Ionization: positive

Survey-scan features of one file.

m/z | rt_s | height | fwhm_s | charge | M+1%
584.607 | 944 | 2.1e1 | 5 | - | -
494.475 | 944 | 1.9e1 | 5 | - | -
533.494 | 944 | 1.2e1 | 4 | - | -
712.658 | 944 | 1.1e1 | 4 | - | -
540.548 | 944 | 4.4e1 | 5 | - | -
510.503 | 944 | 4.1e1 | 4 | - | -
553.550 | 944 | 3.4e1 | 3 | - | -
651.649 | 944 | 2.9e1 | 8 | - | -
786.530 | 945 | 2.9e1 | 5 | - | -
619.611 | 945 | 2.4e1 | 3 | - | -
588.558 | 945 | 3.9e1 | 5 | - | -
593.583 | 945 | 3.3e1 | 17 | - | -
610.628 | 945 | 3.3e1 | 9 | - | -
595.601 | 945 | 3.2e1 | 14 | - | -
630.588 | 945 | 3.2e1 | 4 | - | -
690.685 | 945 | 2.8e1 | 5 | - | -
103.964 | 945 | 2.2e1 | 6 | - | -
643.583 | 945 | 2.0e1 | 5 | - | -
429.408 | 945 | 1.3e1 | 6 | - | -
724.678 | 945 | 1.2e1 | 8 | - | -
632.611 | 946 | 5.1e1 | 10 | - | -
620.604 | 946 | 4.6e1 | 8 | - | -
548.516 | 946 | 4.2e1 | 18 | - | -
398.223 | 946 | 3.2e1 | 4 | - | -
413.274 | 946 | 2.4e1 | 4 | - | -
927.247 | 946 | 2.3e1 | 7 | - | -
615.554 | 946 | 2.0e1 | 4 | - | -
101.513 | 946 | 1.7e1 | 4 | - | -
511.510 | 946 | 1.5e1 | 4 | - | -
243.891 | 946 | 5.0e1 | 14 | - | -
574.528 | 946 | 4.1e1 | 11 | - | -
651.663 | 946 | 2.0e1 | 6 | - | -
541.561 | 946 | 1.9e1 | 10 | - | -
140.970 | 946 | 1.5e1 | 4 | - | -
619.591 | 947 | 3.3e1 | 4 | - | -
393.231 | 947 | 2.9e1 | 3 | - | -
658.621 | 947 | 2.9e1 | 7 | - | -
672.650 | 947 | 2.3e1 | 4 | - | -
685.649 | 947 | 1.2e1 | 5 | - | -
596.608 | 947 | 4.4e1 | 11 | - | -
636.647 | 947 | 3.9e1 | 6 | - | -
581.577 | 947 | 3.8e1 | 6 | - | -
577.551 | 947 | 3.6e1 | 4 | - | -
646.618 | 947 | 3.5e1 | 3 | 1 | 63
508.495 | 947 | 2.7e1 | 3 | - | -
356.189 | 947 | 2.7e1 | 5 | - | -
525.528 | 947 | 1.8e1 | 5 | - | -
507.280 | 947 | 1.7e1 | 7 | - | -
592.578 | 948 | 5.5e1 | 10 | - | -
407.339 | 948 | 2.5e1 | 4 | - | -
500.534 | 948 | 1.5e1 | 3 | - | -
608.608 | 948 | 5.1e1 | 7 | - | -
622.626 | 948 | 4.7e1 | 7 | - | -
510.498 | 948 | 3.6e1 | 6 | - | -
565.557 | 948 | 3.6e1 | 4 | - | -
662.661 | 948 | 3.3e1 | 4 | - | -
138.978 | 948 | 1.8e1 | 4 | - | -
578.562 | 949 | 5.5e1 | 4 | - | -
554.573 | 949 | 4.8e1 | 9 | - | -
524.522 | 949 | 3.7e1 | 4 | - | -
629.589 | 949 | 1.9e1 | 8 | - | -
657.615 | 949 | 1.8e1 | 8 | - | -
608.621 | 949 | 4.4e1 | 7 | - | -
670.621 | 949 | 2.8e1 | 4 | - | -
284.919 | 949 | 2.6e1 | 7 | - | -
506.467 | 949 | 1.6e1 | 3 | - | -
145.963 | 950 | 2.3e1 | 10 | - | -
702.674 | 950 | 2.2e1 | 4 | - | -
612.632 | 950 | 2.0e1 | 5 | - | -
715.690 | 950 | 1.5e1 | 4 | - | -
149.023 | 950 | 1.1e1 | 6 | - | -
734.733 | 950 | 9.1e0 | 4 | - | -
554.565 | 950 | 5.7e1 | 17 | - | -
562.535 | 950 | 5.5e1 | 22 | - | -
660.648 | 950 | 3.5e1 | 11 | - | -
663.662 | 950 | 2.2e1 | 6 | - | -
528.546 | 950 | 1.9e1 | 4 | - | -
620.613 | 951 | 4.7e1 | 5 | - | -
583.601 | 951 | 1.9e1 | 4 | - | -
606.598 | 951 | 5.2e1 | 11 | - | -
609.610 | 951 | 3.8e1 | 3 | - | -
616.576 | 951 | 3.3e1 | 8 | - | -
512.517 | 951 | 3.1e1 | 6 | - | -
591.563 | 951 | 3.0e1 | 6 | - | -
648.639 | 952 | 4.7e1 | 4 | - | -
100.016 | 952 | 2.1e1 | 9 | - | -
692.700 | 952 | 2.0e1 | 4 | - | -
623.616 | 952 | 3.5e1 | 5 | - | -
508.486 | 952 | 3.0e1 | 6 | - | -
635.622 | 952 | 2.9e1 | 4 | - | -
537.520 | 952 | 2.3e1 | 6 | - | -
101.013 | 952 | 1.6e1 | 9 | - | -
244.887 | 952 | 1.0e1 | 4 | - | -
337.274 | 952 | 1.0e1 | 3 | - | -
622.635 | 953 | 4.3e1 | 7 | - | -
715.198 | 953 | 2.2e1 | 9 | - | -
587.521 | 953 | 1.9e1 | 4 | - | -
573.514 | 953 | 1.9e1 | 5 | - | -
514.544 | 953 | 1.6e1 | 11 | - | -
101.513 | 953 | 1.5e1 | 11 | - | -
536.528 | 953 | 5.1e1 | 6 | - | -
576.556 | 953 | 5.1e1 | 5 | - | -
660.652 | 953 | 3.9e1 | 4 | - | -
522.502 | 953 | 3.6e1 | 10 | - | -
690.683 | 953 | 2.8e1 | 8 | - | -
629.583 | 953 | 2.1e1 | 4 | - | -
494.472 | 953 | 1.8e1 | 4 | - | -
472.481 | 953 | 1.6e1 | 6 | - | -
540.555 | 954 | 5.0e1 | 21 | - | -
548.521 | 954 | 4.7e1 | 6 | - | -
662.651 | 954 | 4.2e1 | 7 | - | -
672.640 | 954 | 2.4e1 | 5 | - | -
688.673 | 954 | 2.3e1 | 4 | - | -
718.706 | 954 | 1.7e1 | 5 | - | -
101.011 | 954 | 1.4e1 | 7 | - | -
534.504 | 954 | 4.2e1 | 6 | - | -
536.514 | 954 | 3.9e1 | 9 | - | -
630.596 | 954 | 3.7e1 | 15 | - | -
652.671 | 954 | 3.6e1 | 3 | - | -
510.508 | 954 | 3.1e1 | 9 | - | -
570.573 | 954 | 2.3e1 | 5 | - | -
559.510 | 954 | 1.7e1 | 6 | - | -
531.472 | 954 | 1.1e1 | 7 | - | -
498.505 | 955 | 2.6e1 | 11 | - | -
496.481 | 955 | 2.1e1 | 3 | - | -
601.532 | 955 | 1.6e1 | 6 | - | -
124.094 | 955 | 1.1e1 | 6 | - | -
101.509 | 955 | 9.1e0 | 4 | - | -
590.567 | 955 | 5.0e1 | 16 | - | -
650.645 | 955 | 4.0e1 | 6 | - | -
692.682 | 955 | 2.6e1 | 4 | - | -
668.614 | 955 | 2.3e1 | 6 | - | -
716.201 | 955 | 9.1e0 | 5 | - | -
620.607 | 956 | 4.9e1 | 5 | - | -
702.680 | 956 | 2.4e1 | 5 | - | -
927.238 | 956 | 1.8e1 | 8 | - | -
115.969 | 956 | 1.7e1 | 5 | - | -
480.461 | 956 | 1.5e1 | 4 | - | -
685.637 | 956 | 1.4e1 | 4 | - | -
588.548 | 956 | 4.7e1 | 13 | - | -
619.587 | 956 | 3.2e1 | 4 | - | -
569.589 | 956 | 2.0e1 | 3 | - | -
626.562 | 956 | 2.0e1 | 4 | - | -
466.422 | 956 | 1.5e1 | 6 | - | -
710.648 | 956 | 1.2e1 | 6 | - | -
634.630 | 957 | 5.4e1 | 28 | 1 | 49
146.989 | 957 | 3.0e1 | 5 | - | -
594.598 | 957 | 5.1e1 | 8 | - | -
552.552 | 957 | 4.9e1 | 4 | - | -
664.670 | 957 | 3.5e1 | 9 | - | -
512.525 | 957 | 3.0e1 | 3 | - | -
637.645 | 957 | 3.0e1 | 3 | - | -
631.596 | 957 | 2.9e1 | 8 | - | -
572.512 | 957 | 2.4e1 | 11 | - | -
145.960 | 957 | 1.9e1 | 7 | - | -
165.987 | 957 | 1.1e1 | 3 | - | -
648.634 | 958 | 4.1e1 | 5 | - | -
623.626 | 958 | 3.1e1 | 3 | - | -
546.499 | 958 | 2.8e1 | 5 | - | -
715.201 | 958 | 2.3e1 | 8 | - | -
672.657 | 958 | 2.3e1 | 5 | - | -
729.701 | 958 | 1.5e1 | 2 | - | -
526.524 | 958 | 3.3e1 | 8 | - | -
534.494 | 958 | 3.0e1 | 5 | - | -
677.644 | 958 | 1.5e1 | 5 | - | -
606.597 | 959 | 5.6e1 | 10 | - | -
579.568 | 959 | 3.4e1 | 11 | - | -
589.541 | 959 | 3.0e1 | 4 | - | -
645.611 | 959 | 2.2e1 | 5 | - | -
103.958 | 959 | 2.0e1 | 11 | - | -
413.283 | 959 | 2.0e1 | 4 | - | -
639.658 | 959 | 1.9e1 | 4 | - | -
604.586 | 959 | 5.4e1 | 7 | - | -
660.633 | 959 | 4.7e1 | 3 | - | -
284.197 | 959 | 2.9e1 | 5 | - | -
612.633 | 959 | 2.9e1 | 5 | - | -
577.548 | 959 | 2.7e1 | 3 | - | -
186.985 | 959 | 2.7e1 | 8 | - | -
706.735 | 959 | 1.8e1 | 4 | - | -
669.605 | 959 | 1.5e1 | 4 | - | -
685.647 | 959 | 1.3e1 | 7 | - | -
658.625 | 960 | 3.6e1 | 16 | - | -
666.392 | 960 | 1.6e1 | 3 | - | -
928.271 | 960 | 8.1e0 | 2 | - | -
184.991 | 960 | 4.5e1 | 6 | - | -
644.603 | 960 | 3.4e1 | 15 | - | -
647.632 | 960 | 2.8e1 | 7 | - | -
661.650 | 960 | 2.6e1 | 4 | - | -
101.509 | 960 | 1.5e1 | 5 | - | -
367.285 | 961 | 5.1e1 | 3 | - | -
493.266 | 961 | 1.3e1 | 4 | - | -
149.025 | 961 | 1.2e1 | 6 | - | -
115.967 | 961 | 1.2e1 | 4 | - | -
550.535 | 962 | 5.4e1 | 7 | - | -
275.279 | 962 | 4.4e1 | 4 | - | -
596.604 | 962 | 4.2e1 | 8 | - | -
600.547 | 962 | 2.4e1 | 7 | - | -
716.707 | 962 | 1.7e1 | 4 | - | -
740.681 | 962 | 1.1e1 | 6 | - | -
200.169 | 962 | 5.4e1 | 5 | - | -
294.295 | 962 | 5.1e1 | 4 | - | -
182.197 | 962 | 2.3e1 | 13 | - | -
660.641 | 963 | 3.7e1 | 3 | - | -
680.693 | 963 | 3.1e1 | 4 | - | -
563.538 | 963 | 2.6e1 | 4 | - | -
583.608 | 963 | 2.5e1 | 5 | - | -
511.513 | 963 | 1.7e1 | 10 | - | -
391.289 | 963 | 1.6e1 | 6 | - | -
554.566 | 963 | 5.8e1 | 8 | - | -
608.607 | 963 | 5.8e1 | 5 | - | -
546.511 | 963 | 2.7e1 | 5 | 1 | 52
638.657 | 963 | 2.5e1 | 5 | - | -
569.583 | 963 | 2.5e1 | 7 | - | -
666.699 | 963 | 2.3e1 | 4 | - | -
927.239 | 963 | 2.0e1 | 11 | - | -
383.322 | 963 | 1.8e1 | 5 | - | -
480.454 | 963 | 1.7e1 | 8 | - | -
454.441 | 963 | 9.1e0 | 4 | - | -
604.585 | 964 | 4.9e1 | 4 | - | -
676.673 | 964 | 3.5e1 | 7 | - | -
602.565 | 964 | 3.3e1 | 7 | - | -
674.662 | 964 | 3.0e1 | 11 | - | -
518.471 | 964 | 2.1e1 | 4 | - | -
171.146 | 964 | 1.3e1 | 9 | - | -
574.542 | 964 | 3.1e1 | 6 | - | -
284.303 | 964 | 3.1e1 | 3 | - | -
688.673 | 965 | 3.3e1 | 9 | - | -
600.564 | 965 | 3.0e1 | 7 | - | -
671.609 | 965 | 1.5e1 | 5 | - | -
497.502 | 965 | 9.1e0 | 6 | - | -
536.523 | 965 | 4.9e1 | 4 | - | -
548.525 | 965 | 4.2e1 | 11 | - | -
581.582 | 965 | 3.6e1 | 12 | - | -
607.603 | 965 | 3.5e1 | 10 | - | -
635.629 | 965 | 3.3e1 | 6 | - | -
223.995 | 965 | 2.5e1 | 5 | - | -
182.199 | 965 | 1.8e1 | 4 | - | -
538.530 | 966 | 5.1e1 | 8 | - | -
562.544 | 966 | 4.3e1 | 13 | - | -
609.618 | 966 | 3.6e1 | 3 | - | -
526.537 | 966 | 3.2e1 | 4 | - | -
575.531 | 966 | 2.3e1 | 12 | - | -
663.652 | 966 | 2.1e1 | 3 | - | -
670.627 | 966 | 2.0e1 | 7 | - | -
145.961 | 966 | 1.9e1 | 4 | - | -
648.646 | 966 | 4.6e1 | 11 | - | -
646.634 | 966 | 4.2e1 | 8 | - | -
662.664 | 966 | 4.2e1 | 11 | - | -
635.617 | 966 | 3.2e1 | 7 | - | -
165.994 | 966 | 1.1e1 | 8 | - | -
590.564 | 967 | 5.0e1 | 11 | - | -
650.656 | 967 | 4.5e1 | 6 | - | -
146.984 | 967 | 3.7e1 | 26 | - | -
674.642 | 967 | 3.0e1 | 6 | - | -
692.699 | 967 | 2.9e1 | 4 | - | -
101.512 | 967 | 1.0e1 | 3 | - | -
752.701 | 967 | 8.5e0 | 4 | - | -
632.612 | 967 | 4.9e1 | 13 | - | -
638.651 | 967 | 4.3e1 | 4 | - | -
628.580 | 967 | 3.3e1 | 7 | 1 | 62
675.654 | 967 | 2.5e1 | 14 | - | -
601.558 | 967 | 2.3e1 | 4 | - | -
716.202 | 967 | 1.5e1 | 3 | 2 | 113
624.633 | 968 | 4.0e1 | 7 | - | -
243.887 | 968 | 3.0e1 | 5 | - | -
182.968 | 968 | 3.0e1 | 7 | - | -
702.686 | 968 | 2.5e1 | 5 | - | -
547.506 | 968 | 2.4e1 | 4 | - | -
651.647 | 968 | 2.2e1 | 4 | - | -
597.609 | 968 | 2.1e1 | 7 | - | -
698.656 | 968 | 1.6e1 | 6 | - | -
105.957 | 968 | 1.1e1 | 13 | - | -
554.552 | 968 | 5.8e1 | 8 | - | -
110.021 | 968 | 1.7e1 | 11 | - | -
500.524 | 968 | 1.6e1 | 4 | - | -
521.490 | 968 | 1.4e1 | 5 | - | -
701.634 | 968 | 1.4e1 | 3 | - | -
141.965 | 969 | 3.6e1 | 7 | - | -
610.621 | 969 | 3.5e1 | 10 | - | -
660.629 | 969 | 3.4e1 | 6 | - | -
574.531 | 969 | 3.3e1 | 4 | - | -
534.507 | 969 | 3.1e1 | 13 | - | -
494.464 | 969 | 2.3e1 | 5 | - | -
675.670 | 969 | 2.2e1 | 5 | - | -
594.599 | 969 | 5.9e1 | 15 | - | -
576.553 | 969 | 5.1e1 | 13 | - | -
645.614 | 969 | 2.8e1 | 9 | - | -
563.544 | 969 | 2.5e1 | 7 | - | -
112.521 | 969 | 1.8e1 | 16 | - | -
268.232 | 970 | 5.7e1 | 4 | - | -
618.595 | 970 | 4.8e1 | 12 | - | -
672.636 | 970 | 3.8e1 | 5 | - | -
551.542 | 970 | 3.3e1 | 5 | - | -
569.567 | 970 | 2.3e1 | 8 | - | -
546.490 | 970 | 2.1e1 | 6 | - | -
266.255 | 970 | 1.8e1 | 3 | - | -
284.296 | 970 | 1.3e1 | 5 | - | -
170.096 | 970 | 1.3e1 | 9 | - | -
634.630 | 970 | 5.1e1 | 6 | - | -
301.296 | 970 | 4.4e1 | 3 | - | -
143.965 | 970 | 4.2e1 | 7 | - | -
102.130 | 970 | 3.2e1 | 20 | - | -
103.960 | 970 | 3.0e1 | 24 | - | -
672.654 | 970 | 2.7e1 | 6 | - | -
584.593 | 970 | 2.4e1 | 3 | - | -
553.549 | 970 | 2.4e1 | 4 | - | -
542.583 | 970 | 1.9e1 | 7 | - | -
540.542 | 971 | 3.3e1 | 5 | - | -
684.639 | 971 | 1.9e1 | 5 | - | -
606.588 | 971 | 6.0e1 | 11 | - | -
524.518 | 971 | 4.2e1 | 15 | - | -
630.604 | 971 | 3.2e1 | 5 | - | -
617.582 | 971 | 3.2e1 | 6 | - | -
537.514 | 971 | 2.5e1 | 4 | - | -
492.443 | 971 | 1.1e1 | 5 | - | -
592.587 | 972 | 5.7e1 | 10 | - | -
650.647 | 972 | 4.1e1 | 7 | - | -
676.661 | 972 | 3.8e1 | 6 | - | -
616.581 | 972 | 3.5e1 | 5 | - | -
523.494 | 972 | 1.9e1 | 6 | - | -
568.581 | 972 | 5.6e1 | 18 | - | -
602.568 | 972 | 4.4e1 | 9 | - | -
579.560 | 972 | 4.3e1 | 9 | - | -
609.603 | 972 | 3.7e1 | 10 | - | -
556.579 | 972 | 2.5e1 | 9 | - | -
692.687 | 972 | 2.4e1 | 4 | - | -
643.581 | 972 | 2.1e1 | 7 | - | -
514.546 | 972 | 1.9e1 | 2 | - | -
536.515 | 973 | 5.4e1 | 10 | - | -
619.589 | 973 | 3.5e1 | 10 | - | -
498.493 | 973 | 2.9e1 | 4 | - | -
243.890 | 973 | 2.7e1 | 4 | - | -
528.540 | 973 | 2.3e1 | 6 | - | -
497.496 | 973 | 1.5e1 | 4 | - | -
610.619 | 973 | 4.1e1 | 4 | - | -
577.546 | 973 | 3.3e1 | 7 | - | -
671.613 | 973 | 2.5e1 | 6 | - | -
541.561 | 973 | 1.6e1 | 11 | - | -
102.078 | 973 | 1.3e1 | 7 | - | -
660.634 | 974 | 4.2e1 | 7 | - | -
518.473 | 974 | 1.9e1 | 4 | - | -
494.462 | 974 | 1.8e1 | 4 | - | -
624.623 | 974 | 4.5e1 | 5 | - | -
595.597 | 974 | 3.7e1 | 4 | - | -
605.582 | 974 | 2.9e1 | 3 | - | -
560.525 | 974 | 2.5e1 | 13 | - | -
589.549 | 974 | 2.3e1 | 4 | - | -
688.669 | 974 | 2.3e1 | 5 | - | -
520.499 | 974 | 2.2e1 | 4 | - | -
537.522 | 974 | 2.0e1 | 4 | - | -
628.581 | 974 | 1.9e1 | 2 | - | -
102.096 | 974 | 1.6e1 | 4 | - | -
523.510 | 974 | 1.2e1 | 4 | - | -
100.013 | 974 | 1.2e1 | 7 | - | -
505.438 | 974 | 9.1e0 | 6 | - | -
552.550 | 975 | 5.6e1 | 11 | - | -
564.551 | 975 | 5.5e1 | 12 | - | -
526.531 | 975 | 4.1e1 | 3 | 1 | 40
567.568 | 975 | 3.2e1 | 9 | - | -
615.567 | 975 | 1.9e1 | 6 | - | -
650.659 | 975 | 4.3e1 | 5 | - | -
581.581 | 975 | 3.7e1 | 4 | - | -
637.640 | 975 | 3.5e1 | 11 | - | -
628.209 | 975 | 3.3e1 | 3 | - | -
512.514 | 975 | 2.9e1 | 16 | - | -
535.494 | 975 | 2.2e1 | 7 | - | -
145.962 | 975 | 2.2e1 | 7 | - | -
715.195 | 975 | 1.9e1 | 9 | - | -
443.342 | 975 | 1.4e1 | 5 | - | -
241.893 | 975 | 1.2e1 | 5 | - | -
752.712 | 975 | 1.2e1 | 4 | - | -
129.992 | 975 | 1.1e1 | 9 | - | -
658.624 | 976 | 3.6e1 | 4 | - | -
572.514 | 976 | 2.4e1 | 7 | - | -
664.679 | 976 | 3.3e1 | 5 | - | -
525.519 | 976 | 2.6e1 | 4 | - | -
587.533 | 976 | 2.3e1 | 4 | - | -
147.933 | 976 | 9.1e0 | 5 | - | -
622.613 | 977 | 5.0e1 | 8 | - | -
562.534 | 977 | 4.2e1 | 8 | - | -
633.611 | 977 | 3.1e1 | 11 | - | -
690.658 | 977 | 2.9e1 | 4 | - | -
657.609 | 977 | 2.0e1 | 4 | - | -
927.241 | 977 | 1.5e1 | 4 | - | -
566.567 | 977 | 5.9e1 | 13 | - | -
607.604 | 977 | 4.3e1 | 5 | - | -
674.659 | 977 | 3.1e1 | 5 | - | -
243.887 | 977 | 2.3e1 | 4 | - | -
655.599 | 977 | 1.4e1 | 4 | - | -
171.156 | 977 | 1.4e1 | 5 | - | -
711.639 | 977 | 1.3e1 | 5 | - | -
157.086 | 977 | 1.1e1 | 6 | - | -
110.016 | 977 | 9.1e0 | 4 | - | -
618.584 | 978 | 5.2e1 | 5 | - | -
540.551 | 978 | 3.8e1 | 9 | - | -
139.990 | 978 | 3.3e1 | 3 | - | -
680.684 | 978 | 3.0e1 | 5 | - | -
643.600 | 978 | 2.8e1 | 4 | - | -
558.502 | 978 | 2.1e1 | 3 | - | -
616.577 | 978 | 3.9e1 | 11 | - | -
